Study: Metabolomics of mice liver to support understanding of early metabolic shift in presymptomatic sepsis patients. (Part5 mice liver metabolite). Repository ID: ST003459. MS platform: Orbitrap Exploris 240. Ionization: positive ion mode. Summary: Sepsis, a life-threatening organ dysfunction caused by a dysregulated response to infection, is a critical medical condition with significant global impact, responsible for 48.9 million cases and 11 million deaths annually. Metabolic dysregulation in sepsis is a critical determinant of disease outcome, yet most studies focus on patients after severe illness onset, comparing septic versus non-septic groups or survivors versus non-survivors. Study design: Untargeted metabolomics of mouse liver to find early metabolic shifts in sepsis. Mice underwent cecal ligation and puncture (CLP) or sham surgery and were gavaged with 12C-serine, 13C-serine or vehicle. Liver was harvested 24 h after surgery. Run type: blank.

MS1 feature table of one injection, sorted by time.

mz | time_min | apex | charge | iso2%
353.230 | 10.05 | 3.2e5 | 1 | -
294.240 | 10.05 | 3.1e5 | - | -
367.251 | 10.05 | 1.8e5 | - | -
400.342 | 10.05 | 1.4e5 | - | -
348.274 | 10.05 | 8.7e4 | - | -
99.080 | 10.05 | 8.1e4 | - | -
380.337 | 10.05 | 7.6e4 | - | -
600.698 | 10.05 | 6.6e4 | - | -
337.932 | 10.05 | 6.2e4 | - | -
535.335 | 10.06 | 9.5e4 | - | -
136.989 | 10.06 | 7.4e4 | - | -
199.133 | 10.06 | 7.4e4 | - | -
398.232 | 10.07 | 1.0e5 | - | -
143.107 | 10.08 | 6.9e4 | - | -
313.178 | 10.08 | 6.5e4 | - | -
479.371 | 10.08 | 6.3e4 | - | -
336.311 | 10.09 | 5.8e4 | - | -
548.452 | 10.11 | 8.7e4 | - | -
653.407 | 10.11 | 8.0e4 | - | -
131.070 | 10.11 | 7.7e4 | - | -
144.983 | 10.11 | 7.5e4 | - | -
434.852 | 10.11 | 7.2e4 | - | -
249.206 | 10.12 | 9.0e4 | - | -
672.411 | 10.12 | 6.4e4 | - | -
455.288 | 10.12 | 5.5e4 | - | -
360.362 | 10.13 | 2.1e5 | - | -
309.240 | 10.13 | 1.1e5 | - | -
255.158 | 10.13 | 8.5e4 | - | -
517.778 | 10.13 | 7.7e4 | - | -
619.527 | 10.13 | 7.6e4 | - | -
300.290 | 10.13 | 6.9e4 | - | -
608.386 | 10.13 | 6.8e4 | - | -
206.988 | 10.13 | 6.3e4 | - | -
230.183 | 10.13 | 5.4e4 | - | -
250.214 | 10.15 | 1.6e5 | - | -
543.842 | 10.15 | 9.0e4 | - | -
481.890 | 10.15 | 7.2e4 | - | -
225.185 | 10.15 | 7.2e4 | - | -
103.050 | 10.15 | 6.9e4 | - | -
152.969 | 10.15 | 6.7e4 | - | -
215.126 | 10.15 | 6.3e4 | - | -
350.327 | 10.15 | 6.0e4 | - | -
168.102 | 10.15 | 5.4e4 | - | -
469.295 | 10.16 | 6.9e4 | - | -
343.296 | 10.16 | 6.4e4 | - | -
150.112 | 10.16 | 6.0e4 | - | -
587.868 | 10.17 | 8.8e4 | - | -
518.813 | 10.17 | 7.5e4 | - | -
319.284 | 10.17 | 7.1e4 | - | -
192.008 | 10.17 | 5.7e4 | - | -
313.274 | 10.18 | 4.7e5 | 1 | -
467.301 | 10.18 | 6.2e4 | - | -
477.301 | 10.19 | 1.0e5 | - | -
109.065 | 10.19 | 8.1e4 | - | -
143.070 | 10.19 | 7.9e4 | - | -
347.125 | 10.19 | 6.8e4 | - | -
246.863 | 10.19 | 6.5e4 | - | -
365.303 | 10.19 | 6.4e4 | - | -
181.987 | 10.19 | 6.0e4 | - | -
237.185 | 10.19 | 5.7e4 | - | -
153.127 | 10.19 | 5.3e4 | - | -
321.240 | 10.20 | 1.3e5 | - | -
73.969 | 10.20 | 6.1e4 | - | -
586.452 | 10.21 | 8.0e4 | - | -
87.085 | 10.22 | 1.0e5 | - | -
185.154 | 10.22 | 7.2e4 | - | -
503.799 | 10.22 | 6.7e4 | - | -
542.426 | 10.23 | 8.0e4 | - | -
127.075 | 10.23 | 7.1e4 | - | -
177.956 | 10.23 | 6.1e4 | - | -
331.889 | 10.23 | 5.6e4 | - | -
303.289 | 10.24 | 1.4e5 | - | -
387.322 | 10.24 | 8.9e4 | - | -
320.316 | 10.25 | 2.0e5 | - | -
631.393 | 10.25 | 8.4e4 | - | -
85.101 | 10.25 | 7.9e4 | - | -
282.204 | 10.25 | 7.1e4 | - | -
472.780 | 10.25 | 7.1e4 | - | -
427.210 | 10.25 | 7.0e4 | - | -
119.086 | 10.25 | 6.1e4 | - | -
527.905 | 10.27 | 1.3e5 | - | -
498.400 | 10.27 | 9.6e4 | - | -
254.248 | 10.27 | 7.7e4 | - | -
385.154 | 10.28 | 3.9e5 | - | -
311.295 | 10.28 | 1.6e5 | - | -
394.214 | 10.28 | 1.5e5 | - | -
410.348 | 10.28 | 1.2e5 | - | -
454.374 | 10.28 | 1.0e5 | - | -
318.264 | 10.28 | 8.1e4 | - | -
361.222 | 10.28 | 7.3e4 | - | -
257.247 | 10.28 | 7.2e4 | - | -
152.969 | 10.28 | 7.1e4 | - | -
199.133 | 10.28 | 7.1e4 | - | -
366.321 | 10.28 | 6.9e4 | - | -
848.515 | 10.28 | 6.1e4 | - | -
89.964 | 10.28 | 6.0e4 | - | -
384.838 | 10.28 | 5.4e4 | - | -
305.269 | 10.29 | 1.7e5 | - | -
322.295 | 10.29 | 9.3e4 | - | -
187.133 | 10.29 | 7.5e4 | - | -
